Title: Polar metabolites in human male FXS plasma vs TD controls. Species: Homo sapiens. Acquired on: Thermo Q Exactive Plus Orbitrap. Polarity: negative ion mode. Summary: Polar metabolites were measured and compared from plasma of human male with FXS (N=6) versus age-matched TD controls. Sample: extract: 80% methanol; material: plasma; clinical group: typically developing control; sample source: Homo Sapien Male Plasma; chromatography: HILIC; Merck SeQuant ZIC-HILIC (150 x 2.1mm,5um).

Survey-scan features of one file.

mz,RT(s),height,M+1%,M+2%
513.416,112,1.6e5,-,-
248.189,112,1.5e5,-,-
276.210,112,1.5e5,-,-
309.153,112,1.4e5,-,-
302.218,112,1.3e5,-,-
323.169,112,1.2e5,-,-
518.394,112,8.0e5,-,-
565.448,112,6.3e5,-,-
545.422,112,6.0e5,33,-
273.215,112,5.9e5,-,-
251.202,112,5.7e5,-,-
232.677,112,5.7e5,-,-
523.438,112,5.2e5,-,-
309.280,112,4.7e5,27,-
451.380,112,4.7e5,23,-
571.437,112,4.6e5,44,-
305.249,112,4.3e5,-,-
398.209,112,3.9e5,-,-
609.474,112,3.6e5,40,-
461.364,112,3.0e5,-,-
329.249,112,2.8e5,-,-
531.443,112,2.8e5,-,-
441.395,112,2.4e5,-,-
459.348,112,2.2e5,-,-
569.479,112,2.1e5,-,-
607.459,112,2.1e5,-,-
516.378,112,2.0e5,-,-
611.489,112,1.9e5,-,-
299.149,112,1.8e5,-,-
272.231,112,1.7e5,-,-
497.385,112,1.7e5,-,-
543.406,112,1.4e5,-,-
481.390,112,1.3e5,-,-
368.977,112,9.6e4,-,-
402.350,112,7.5e4,-,-
212.178,113,7.6e5,-,-
254.189,113,6.0e5,-,-
210.162,113,4.7e5,34,-
209.154,113,4.6e5,-,-
423.349,113,4.6e5,-,-
257.183,113,4.3e5,-,-
433.333,113,4.2e5,28,-
216.162,113,3.4e5,-,-
279.614,113,3.3e5,-,-
225.168,113,3.0e5,-,-
248.902,113,2.4e5,-,-
243.168,113,2.0e5,-,-
215.154,113,2.0e5,-,-
397.332,113,1.8e5,-,-
224.160,113,1.7e5,-,-
234.173,113,1.6e5,-,-
397.369,113,1.6e5,-,-
331.264,113,1.5e5,-,-
267.233,114,5.6e5,21,-
547.438,114,5.4e5,-,-
239.201,114,1.9e5,-,-
699.496,114,1.6e5,-,-
475.343,114,1.6e5,-,-
587.432,114,1.4e5,-,-
305.241,114,1.3e5,-,-
378.102,114,1.2e5,-,-
605.443,114,1.2e5,-,-
486.389,114,1.1e5,-,-
503.339,114,1.1e5,-,-
421.333,115,6.5e5,-,-
259.701,115,6.0e5,-,-
221.154,115,5.9e5,33,-
218.160,115,5.2e5,-,-
219.167,115,5.1e5,-,-
253.181,115,4.4e5,-,-
457.354,115,4.1e5,-,-
583.257,115,3.5e5,32,-
281.236,115,2.9e5,-,-
447.135,115,2.8e5,-,-
868.572,115,2.8e5,-,-
217.170,115,2.7e5,-,-
252.173,115,2.5e5,-,-
242.189,115,2.3e5,-,-
229.170,115,2.2e5,-,-
220.175,115,2.0e5,-,-
266.691,115,1.4e5,-,-
278.220,115,6.9e5,27,-
419.317,115,6.4e5,27,-
515.375,115,6.1e5,-,-
453.359,115,5.2e5,26,-
299.259,115,4.9e5,-,-
230.160,115,4.5e5,-,-
269.131,115,4.1e5,-,-
313.239,115,3.6e5,-,-
469.354,115,3.2e5,-,-
293.212,115,3.0e5,-,-
226.175,115,2.8e5,-,-
249.078,115,2.6e5,-,-
479.375,115,2.4e5,-,-
425.328,115,2.4e5,-,-
566.451,115,2.3e5,-,-
235.170,115,2.3e5,-,-
459.312,115,2.2e5,-,-
229.054,115,2.1e5,-,-
524.441,115,1.7e5,-,-
497.168,115,1.5e5,-,-
226.181,115,1.4e5,-,-
477.359,115,1.3e5,-,-
478.399,115,1.2e5,-,-
495.369,115,1.1e5,-,-
431.317,116,5.7e5,30,-
185.082,116,3.4e5,-,-
866.557,116,3.3e5,-,-
870.588,116,3.3e5,-,-
217.152,116,3.0e5,-,-
280.622,116,2.9e5,-,-
254.691,116,2.4e5,-,-
228.173,116,2.4e5,-,-
411.348,116,2.3e5,-,-
756.556,116,2.1e5,-,-
405.301,116,1.9e5,-,-
90.952,116,1.8e5,-,-
196.146,116,1.5e5,-,-
407.317,116,1.4e5,-,-
234.191,116,1.3e5,-,-
742.540,116,1.3e5,-,-
443.317,116,6.9e5,35,-
451.343,116,6.3e5,42,-
240.173,116,6.1e5,38,-
220.941,116,5.9e5,-,-
533.386,116,5.4e5,42,-
697.482,116,5.1e5,54,-
485.386,116,3.9e5,-,-
482.357,116,3.4e5,-,-
222.938,116,3.2e5,-,-
441.359,116,3.1e5,-,-
477.322,116,3.0e5,-,-
487.343,116,2.6e5,-,-
553.411,116,2.5e5,40,-
409.296,116,2.5e5,-,-
266.889,116,2.4e5,-,-
590.451,116,2.2e5,-,-
455.339,116,2.2e5,-,-
447.313,116,1.9e5,-,-
423.312,116,1.8e5,-,-
241.682,116,1.7e5,-,-
409.333,116,1.5e5,-,-
561.416,116,1.4e5,-,-
579.427,116,7.4e4,-,-
435.312,118,5.4e5,36,-
371.190,118,5.4e5,-,-
228.205,118,5.4e5,-,-
205.159,118,4.7e5,-,-
417.301,118,4.3e5,35,-
237.149,118,4.0e5,-,-
211.170,118,3.9e5,-,-
536.404,118,3.8e5,-,-
328.162,118,3.2e5,33,-
111.055,118,3.1e5,-,-
275.195,118,2.9e5,-,-
239.075,118,2.8e5,-,-
310.838,118,2.1e5,-,-
508.373,118,2.0e5,-,-
264.891,118,2.0e5,-,-
213.186,118,1.6e5,-,-
227.038,118,1.5e5,-,-
215.165,118,1.4e5,-,-
465.323,118,1.4e5,-,-
312.837,118,1.4e5,-,-
551.396,118,2.9e5,35,-
695.466,118,2.3e5,-,-
531.370,118,2.1e5,43,-
411.312,118,2.1e5,-,-
433.296,118,2.0e5,-,-
405.265,118,1.8e5,-,-
223.028,118,1.7e5,-,-
549.380,118,1.6e5,-,-
231.033,118,1.5e5,-,-
525.380,118,1.5e5,-,-
345.280,118,1.5e5,-,-
239.060,118,1.4e5,-,-
424.352,118,1.3e5,-,-
458.357,118,1.2e5,-,-
527.395,118,1.2e5,-,-
308.841,118,1.1e5,-,-
335.187,118,1.1e5,-,-
239.165,119,5.5e5,25,-
505.354,119,4.0e5,-,-
389.270,119,3.8e5,26,-
197.154,119,3.5e5,-,-
407.281,119,3.1e5,35,-
449.328,119,2.8e5,36,-
244.138,119,2.2e5,-,-
253.683,119,1.7e5,-,-
225.149,119,1.1e5,-,-
269.140,119,4.3e5,-,-
241.072,119,3.8e5,-,-
243.033,119,3.4e5,-,-
393.302,119,3.1e5,-,-
415.322,119,2.8e5,30,-
315.254,119,2.7e5,-,-
352.086,119,1.7e5,-,-
451.307,119,1.7e5,-,-
510.253,119,1.6e5,-,-
245.067,119,1.4e5,-,-
